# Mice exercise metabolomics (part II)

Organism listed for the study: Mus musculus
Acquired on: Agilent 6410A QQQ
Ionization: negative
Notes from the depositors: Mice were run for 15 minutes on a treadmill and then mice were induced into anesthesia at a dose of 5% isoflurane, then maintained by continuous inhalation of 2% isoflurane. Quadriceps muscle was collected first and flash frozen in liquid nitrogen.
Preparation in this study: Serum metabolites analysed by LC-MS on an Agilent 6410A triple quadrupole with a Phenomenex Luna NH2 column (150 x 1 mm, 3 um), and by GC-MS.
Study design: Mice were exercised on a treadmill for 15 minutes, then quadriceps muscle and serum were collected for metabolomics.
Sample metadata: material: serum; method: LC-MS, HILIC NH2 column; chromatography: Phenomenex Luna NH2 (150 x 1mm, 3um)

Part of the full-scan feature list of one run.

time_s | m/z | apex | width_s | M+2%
118 | 435.290 | 3.7e3 | 15 | -
118 | 599.527 | 2.3e3 | 12 | 38
119 | 436.287 | 2.2e3 | 17 | -
120 | 59.016 | 1.3e4 | 21 | -
120 | 417.323 | 7.2e3 | 24 | -
120 | 396.349 | 7.1e3 | 18 | 9
120 | 428.340 | 2.7e3 | 30 | -
121 | 283.265 | 1.1e4 | 15 | 4
121 | 242.179 | 7.9e3 | 13 | -
121 | 157.126 | 6.1e3 | 16 | -
121 | 404.295 | 4.3e3 | 37 | 40
121 | 368.318 | 2.4e3 | 15 | -
121 | 412.343 | 2.2e3 | 27 | -
122 | 336.329 | 2.0e5 | 12 | 5
122 | 157.123 | 6.3e3 | 35 | -
122 | 334.313 | 6.2e3 | 13 | -
122 | 350.308 | 5.0e3 | 16 | -
122 | 364.359 | 4.2e3 | 12 | -
122 | 352.322 | 3.5e3 | 15 | -
122 | 308.296 | 2.5e3 | 11 | -
129 | 195.811 | 3.3e3 | 18 | -
144 | 996.012 | 7.7e3 | 61 | -
149 | 955.973 | 5.9e4 | 18 | 33
149 | 978.979 | 7.5e3 | 39 | -
149 | 119.036 | 4.7e3 | 23 | -
149 | 966.999 | 4.2e3 | 26 | -
149 | 982.993 | 3.0e3 | 35 | -
150 | 235.182 | 9.3e3 | 5 | -
150 | 271.157 | 3.3e3 | 6 | -
151 | 487.379 | 9.5e3 | 5 | -
152 | 134.895 | 4.6e3 | 32 | -
152 | 689.460 | 2.5e3 | 4 | -
155 | 790.539 | 3.1e3 | 6 | 45
160 | 141.018 | 2.8e3 | 30 | -
170 | 285.102 | 3.3e3 | 24 | -
170 | 258.922 | 2.6e3 | 43 | -
171 | 261.057 | 4.2e3 | 26 | -
172 | 208.935 | 5.4e3 | 25 | -
175 | 207.070 | 1.0e4 | 26 | -
178 | 247.042 | 9.3e3 | 23 | -
